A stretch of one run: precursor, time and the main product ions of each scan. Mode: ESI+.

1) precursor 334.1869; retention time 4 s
[97.0524,38]; [101.0113,30]; [108.9971,15]; [113.1183,21]; [115.1175,18]; [141.0957,17]; [149.1151,19]; [157.1556,11]; [167.0723,14]; [169.0042,21]; [171.1227,47]; [299.0400,26]; [316.1141,25]; [317.1319,100]

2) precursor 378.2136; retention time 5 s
[97.0646,100]; [99.0445,89]; [101.0588,61]; [111.0814,79]; [113.0595,77]; [121.8607,60]; [123.0800,75]; [135.8278,59]; [148.9072,63]; [267.0651,62]; [282.3195,51]; [284.9377,55]; [295.2407,67]; [338.0319,72]

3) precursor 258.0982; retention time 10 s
[124.1549,2]; [129.1473,2]; [170.1303,5]; [184.1234,3]; [195.1350,5]; [198.1301,4]; [200.0704,4]; [212.2472,6]; [213.2313,6]; [217.0242,4]; [223.0481,6]; [226.0988,4]; [240.2353,24]; [241.1427,100]

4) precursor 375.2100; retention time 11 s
[243.2430,10]; [255.2866,10]; [277.0070,11]; [287.2812,15]; [291.0588,12]; [297.1751,14]; [315.1627,36]; [316.9962,22]; [319.1681,20]; [331.1519,23]; [339.2134,9]; [340.1080,12]; [357.1910,100]; [358.2815,56]

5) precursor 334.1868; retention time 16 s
[97.0897,33]; [101.0027,40]; [109.0857,20]; [111.0441,19]; [113.0568,28]; [115.0726,29]; [149.0881,25]; [157.1226,18]; [167.1387,18]; [169.1235,30]; [171.1534,38]; [299.0589,20]; [316.0183,26]; [317.0704,100]

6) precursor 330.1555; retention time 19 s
[169.0312,14]; [186.1065,18]; [207.1990,22]; [211.1720,9]; [245.1078,6]; [253.0685,15]; [255.1914,7]; [256.1526,7]; [270.1425,13]; [272.1684,7]; [284.1852,9]; [295.0790,10]; [312.1742,44]; [313.1259,100]

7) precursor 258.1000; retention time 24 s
[137.0980,2]; [139.1203,1]; [176.1779,6]; [186.1623,3]; [198.1315,7]; [199.1954,3]; [199.8386,1]; [205.1113,2]; [212.2003,5]; [213.2238,6]; [214.1376,2]; [217.0563,6]; [223.2255,5]; [241.1617,100]

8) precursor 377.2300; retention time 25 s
[221.1327,6]; [273.0704,7]; [289.1279,16]; [303.0804,7]; [315.3625,6]; [316.9773,21]; [318.9813,12]; [331.2088,10]; [332.9015,15]; [335.1263,8]; [342.1972,11]; [349.1460,8]; [359.1544,100]; [360.2126,28]

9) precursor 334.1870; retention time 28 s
[97.0542,36]; [98.9887,20]; [109.1349,21]; [111.0930,28]; [113.1225,31]; [115.1379,37]; [149.1151,19]; [157.0407,23]; [167.0344,22]; [169.0955,19]; [171.1259,47]; [299.0854,25]; [316.3294,47]; [317.1535,100]

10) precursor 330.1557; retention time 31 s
[138.0652,1]; [145.1404,1]; [169.1898,4]; [186.1059,3]; [207.1448,5]; [245.1382,1]; [253.0850,5]; [270.2243,4]; [271.1863,1]; [285.2096,2]; [295.0870,4]; [312.1679,6]; [313.1415,27]; [330.1528,100]

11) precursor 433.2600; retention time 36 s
[141.1877,19]; [275.1110,22]; [289.1641,28]; [320.9902,32]; [322.9553,40]; [345.0729,22]; [359.0067,20]; [373.1162,39]; [374.1100,20]; [375.0881,33]; [389.0884,27]; [397.2921,21]; [415.2780,97]; [416.2456,100]

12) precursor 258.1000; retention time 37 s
[95.1218,2]; [165.1754,2]; [170.0670,2]; [181.1526,2]; [198.0130,3]; [212.0637,2]; [213.1841,5]; [214.9847,2]; [216.1317,2]; [223.1257,9]; [230.1465,2]; [240.1380,13]; [241.1044,100]; [248.7765,2]

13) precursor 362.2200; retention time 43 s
[99.1143,20]; [101.1384,8]; [113.0729,8]; [157.0959,10]; [181.0928,6]; [285.2174,8]; [302.1044,14]; [303.0357,12]; [305.1810,8]; [317.1841,9]; [319.1488,6]; [327.0721,28]; [344.2231,33]; [345.1164,100]

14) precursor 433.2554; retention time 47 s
[127.1547,23]; [275.2318,20]; [289.2418,19]; [313.0441,22]; [320.8861,42]; [323.0040,26]; [371.2190,13]; [373.0864,42]; [375.1356,24]; [389.1747,18]; [397.1424,13]; [398.2601,13]; [415.2279,100]; [416.1908,98]

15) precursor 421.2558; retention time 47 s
[91.9485,52]; [96.8986,51]; [113.0594,83]; [123.0806,100]; [142.1157,60]; [233.7877,61]; [331.6512,70]; [358.8377,62]; [361.1268,60]; [389.2368,74]; [403.2501,73]; [411.0254,73]

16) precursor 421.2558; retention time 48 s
[305.0660,6]; [323.1550,7]; [333.3142,13]; [344.8221,6]; [361.1514,26]; [363.1085,16]; [364.9429,9]; [367.3212,9]; [375.2722,13]; [377.2021,12]; [385.1521,19]; [386.2242,12]; [403.1035,100]; [404.1669,28]

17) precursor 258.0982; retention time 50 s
[153.0329,2]; [169.9527,8]; [184.1314,2]; [195.0764,2]; [198.1083,4]; [199.9634,2]; [201.1643,3]; [213.0848,7]; [215.0670,2]; [222.9926,16]; [230.8544,2]; [240.0856,19]; [241.2215,100]; [242.8467,3]

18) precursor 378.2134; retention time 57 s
[97.0648,70]; [99.0441,100]; [101.0598,45]; [115.0755,62]; [123.0805,46]; [124.1549,40]; [141.0917,44]; [173.0098,42]; [179.9478,38]; [360.1023,47]; [360.2605,40]; [367.7230,43]

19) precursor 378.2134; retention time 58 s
[97.0827,29]; [99.0959,20]; [113.1065,22]; [157.0721,29]; [248.2010,21]; [315.1559,23]; [318.2216,12]; [319.1934,25]; [336.2441,15]; [337.0573,14]; [342.2421,16]; [343.1266,43]; [360.1821,100]; [361.0767,65]

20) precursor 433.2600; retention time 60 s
[141.1238,16]; [275.2028,32]; [289.0970,24]; [307.3146,13]; [313.2001,15]; [320.9265,67]; [323.0040,35]; [329.0686,15]; [345.3111,23]; [373.0812,47]; [375.1078,15]; [389.0993,27]; [415.2106,100]; [416.2551,99]

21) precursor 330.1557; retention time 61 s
[138.1689,4]; [145.1931,5]; [169.1089,10]; [186.0848,12]; [207.1964,9]; [253.1439,8]; [267.2058,12]; [270.3055,9]; [272.2073,5]; [287.1126,5]; [295.2538,5]; [302.2417,6]; [312.1014,33]; [313.2114,100]

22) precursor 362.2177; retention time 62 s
[99.1223,13]; [101.1146,4]; [113.0695,7]; [115.0948,8]; [123.1216,6]; [157.1617,15]; [285.1959,10]; [299.0317,4]; [302.0514,12]; [303.1386,4]; [320.1457,4]; [327.2594,20]; [344.2228,25]; [345.1693,100]

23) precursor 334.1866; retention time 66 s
[97.1184,45]; [101.1096,58]; [109.0378,19]; [111.1346,15]; [113.0993,35]; [115.0880,27]; [149.1230,24]; [167.0294,18]; [169.0707,38]; [171.1094,43]; [271.2084,14]; [299.0844,25]; [316.2082,42]; [317.1312,100]

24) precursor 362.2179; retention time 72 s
[99.0564,11]; [101.0607,9]; [113.1123,14]; [123.1314,11]; [157.1334,8]; [232.1611,8]; [275.1230,12]; [299.1396,8]; [302.1031,11]; [303.0841,9]; [327.2090,18]; [344.1520,29]; [345.1251,100]; [362.2227,30]

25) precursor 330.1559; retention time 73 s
[169.1296,9]; [186.1309,12]; [186.9360,6]; [207.1954,22]; [242.1282,6]; [253.0247,20]; [256.0239,9]; [272.1836,10]; [281.2349,7]; [285.2223,8]; [288.1100,6]; [295.1658,12]; [312.1562,30]; [313.1433,100]

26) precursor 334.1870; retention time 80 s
[97.0426,38]; [99.1367,21]; [101.1409,39]; [109.1175,25]; [111.1160,19]; [113.1380,29]; [115.0676,24]; [149.1053,27]; [167.1708,28]; [169.1400,28]; [171.0476,36]; [299.1965,19]; [316.2646,34]; [317.1205,100]

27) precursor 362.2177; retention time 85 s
[97.1242,9]; [99.0669,7]; [101.0683,7]; [111.0291,4]; [113.1229,7]; [157.0991,10]; [215.1104,5]; [299.1595,9]; [302.1045,10]; [303.0534,6]; [305.0301,5]; [327.1618,17]; [344.2403,21]; [345.1593,100]

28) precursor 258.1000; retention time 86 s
[119.8774,2]; [130.8680,2]; [184.1338,3]; [198.1371,5]; [199.0276,5]; [201.1147,2]; [213.1512,6]; [214.9571,2]; [216.0982,3]; [216.9745,2]; [223.1526,8]; [226.0301,2]; [240.0966,23]; [241.1186,100]

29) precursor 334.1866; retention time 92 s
[97.0746,51]; [99.1351,23]; [101.1193,44]; [113.1337,29]; [115.1182,32]; [131.1181,20]; [149.1750,25]; [167.1704,29]; [169.1481,34]; [171.1457,48]; [257.1822,17]; [299.1702,20]; [316.1228,42]; [317.1521,100]

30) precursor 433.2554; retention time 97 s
[141.1777,15]; [275.1956,12]; [289.1701,20]; [307.2302,12]; [320.9808,19]; [322.8543,25]; [345.2402,23]; [349.0073,11]; [373.0697,34]; [375.2097,22]; [389.1033,19]; [392.2124,13]; [415.2222,100]; [416.2366,72]

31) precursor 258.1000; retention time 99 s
[111.1344,1]; [126.9596,2]; [160.2021,2]; [167.9813,3]; [180.2097,2]; [196.0500,2]; [198.1754,4]; [212.1798,6]; [213.2218,11]; [216.2263,2]; [223.2379,7]; [226.1214,1]; [240.1541,21]; [241.1794,100]

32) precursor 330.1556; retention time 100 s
[168.9858,4]; [186.1501,4]; [207.0569,4]; [253.2109,7]; [256.2177,3]; [267.1667,4]; [270.0935,6]; [271.0079,3]; [272.2167,4]; [284.1190,4]; [295.1586,5]; [312.2000,10]; [313.1057,41]; [330.1531,100]

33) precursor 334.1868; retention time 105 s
[97.0335,34]; [99.0116,26]; [101.0429,44]; [109.1502,22]; [111.1176,21]; [113.0596,45]; [115.1132,35]; [149.0713,31]; [169.0409,24]; [171.1849,42]; [257.1218,28]; [299.1540,28]; [316.2467,54]; [317.1201,100]

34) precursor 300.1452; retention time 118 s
[123.0802,3]; [211.1017,3]; [213.9516,2]; [237.0058,3]; [240.1959,7]; [240.9714,7]; [254.1933,13]; [255.1876,8]; [256.9831,4]; [258.2915,3]; [264.0908,6]; [265.1097,2]; [282.0595,42]; [283.0484,100]

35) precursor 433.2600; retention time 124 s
[289.1544,12]; [320.8908,26]; [322.8987,16]; [325.2308,8]; [329.1041,18]; [345.1936,16]; [373.1405,20]; [375.2251,9]; [388.9870,11]; [397.0081,16]; [398.2911,14]; [401.3864,10]; [415.1685,100]; [416.1778,75]

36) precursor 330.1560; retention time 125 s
[186.1071,12]; [207.2308,4]; [245.1512,5]; [253.0303,8]; [267.2109,6]; [269.0850,3]; [270.1710,8]; [271.1404,9]; [285.3011,6]; [295.2322,13]; [312.0471,28]; [313.0968,100]; [313.7277,4]; [321.1912,19]

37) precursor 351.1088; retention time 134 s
[171.1793,59]; [210.1390,63]; [211.1176,36]; [218.2203,48]; [263.2069,16]; [291.2108,17]; [293.1519,77]; [305.3777,17]; [308.2891,27]; [315.1898,17]; [318.8356,26]; [332.2603,41]; [333.2926,100]; [334.2733,18]

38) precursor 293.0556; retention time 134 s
[197.0399,40]; [215.0558,100]; [228.9541,2]; [242.9761,15]; [260.9856,99]; [274.9962,59]

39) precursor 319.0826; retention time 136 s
[133.0096,23]; [157.1112,16]; [199.2326,29]; [221.2462,100]; [243.0103,21]; [258.7440,26]; [272.2048,12]; [274.1971,21]; [277.1283,12]; [300.1794,29]; [301.1432,51]; [302.0892,47]; [310.0815,53]; [310.7756,20]

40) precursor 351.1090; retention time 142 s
[123.0182,17]; [143.0647,36]; [159.0477,15]; [210.0413,59]; [211.1821,50]; [218.1854,26]; [255.1755,17]; [267.1137,23]; [293.0714,100]; [303.3739,24]; [308.1977,25]; [331.3402,20]; [333.2972,79]; [341.9307,37]

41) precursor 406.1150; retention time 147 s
[114.0142,100]; [133.1715,1]; [221.0934,2]; [243.1531,1]; [265.1335,1]; [293.0842,17]; [373.3140,3]; [374.0890,3]; [388.3032,2]; [389.2175,3]; [394.3613,2]; [398.2867,2]; [399.9879,2]

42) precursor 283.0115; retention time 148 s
[89.0403,69]; [133.0565,100]; [151.1081,1]; [177.0802,99]; [179.1935,2]; [195.0248,18]; [221.2529,13]; [222.2822,2]; [239.1289,15]; [265.1955,19]

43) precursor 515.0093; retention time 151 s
[104.9924,35]; [186.9959,100]; [268.9993,48]

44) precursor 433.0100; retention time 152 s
[187.0024,1]; [267.7393,1]; [268.9503,100]; [350.9638,7]; [415.2097,30]; [416.2313,16]

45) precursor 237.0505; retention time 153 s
[56.0828,3]; [104.1200,8]; [119.0425,23]; [120.0255,1]; [123.0892,4]; [141.0941,7]; [150.1302,1]; [177.1028,19]; [179.1717,11]; [194.1468,1]; [205.0203,100]; [209.1775,3]; [219.2252,22]; [220.1788,6]

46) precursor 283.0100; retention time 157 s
[89.0589,56]; [133.0822,95]; [151.0808,2]; [177.0536,100]; [195.0716,15]; [208.1533,2]; [209.2025,3]; [221.0995,10]; [223.0723,4]; [239.2085,16]; [250.1292,1]; [251.3101,1]; [255.1668,1]; [265.2166,15]

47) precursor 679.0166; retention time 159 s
[104.9924,11]; [186.9961,47]; [268.9994,100]; [351.0029,1]

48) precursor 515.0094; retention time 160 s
[104.9924,33]; [186.9959,100]; [268.9994,49]

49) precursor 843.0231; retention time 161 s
[515.0092,17]; [597.0713,5]; [677.4269,2]; [679.0189,100]; [759.6752,1]; [761.0085,40]

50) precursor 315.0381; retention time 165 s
[138.0194,3]; [155.0000,4]; [156.0639,5]; [169.1284,4]; [170.0847,13]; [187.1909,7]; [213.0608,4]; [233.0152,6]; [255.1566,3]; [282.9823,100]; [284.0974,5]; [287.1541,4]; [297.2160,12]; [298.1627,8]

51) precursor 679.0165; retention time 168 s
[104.9923,11]; [128.9541,2]; [186.9959,50]; [268.9993,100]; [351.0048,1]

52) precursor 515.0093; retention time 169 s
[104.9924,33]; [128.9534,1]; [186.9959,100]; [268.9992,47]

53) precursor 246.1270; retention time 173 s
[108.1248,9]; [134.9333,10]; [143.1848,20]; [147.1416,7]; [171.2217,10]; [183.1673,7]; [184.0235,7]; [187.1092,10]; [204.0806,7]; [211.1310,29]; [214.1934,27]; [227.2059,11]; [228.2243,45]; [229.1638,100]

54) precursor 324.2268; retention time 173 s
[249.1711,100]; [249.8112,3]; [264.1956,1]; [291.0746,4]; [292.2133,3]; [306.1666,3]; [307.1924,1]

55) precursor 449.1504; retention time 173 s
[128.9538,2]; [147.1174,1]; [163.0160,1]; [260.9934,9]; [337.0250,55]; [393.0878,100]; [449.1482,21]

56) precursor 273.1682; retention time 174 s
[114.0664,2]; [133.0835,32]; [133.1063,1]; [174.1494,1]; [273.1682,100]

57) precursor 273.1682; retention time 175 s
[114.1072,4]; [133.0552,100]; [171.1741,4]; [175.1487,3]; [191.0595,5]; [209.1855,5]; [213.1705,6]; [215.2693,5]; [231.0776,4]; [241.2386,10]; [245.2727,4]; [254.2837,6]; [255.2428,74]; [256.1391,9]

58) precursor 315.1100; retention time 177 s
[118.9865,15]; [121.0656,31]; [128.9541,14]; [187.1124,52]; [219.0401,35]; [226.1800,17]; [241.0972,20]; [255.1136,66]; [255.1565,16]; [255.1783,15]; [269.1892,17]; [283.0117,76]; [283.1090,100]; [297.1866,43]

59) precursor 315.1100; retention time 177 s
[133.0868,12]; [165.1102,12]; [187.0813,31]; [209.1971,18]; [227.1739,11]; [255.2854,29]; [257.2356,11]; [269.2423,32]; [271.2581,15]; [279.2121,22]; [283.1394,89]; [287.2022,14]; [297.1572,100]; [298.1989,19]

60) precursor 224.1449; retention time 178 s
[121.0656,2]; [136.1064,4]; [137.1124,7]; [163.0950,12]; [163.1186,3]; [164.1011,34]; [164.1234,8]; [165.0550,8]; [165.1074,10]; [188.1071,2]; [191.1067,2]; [205.1057,33]; [206.1117,100]; [207.1182,32]

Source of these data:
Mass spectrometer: LTQ Velos ETD
Method: LC-MS/MS lipidomics, positive mode
Run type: pooled QC
Title: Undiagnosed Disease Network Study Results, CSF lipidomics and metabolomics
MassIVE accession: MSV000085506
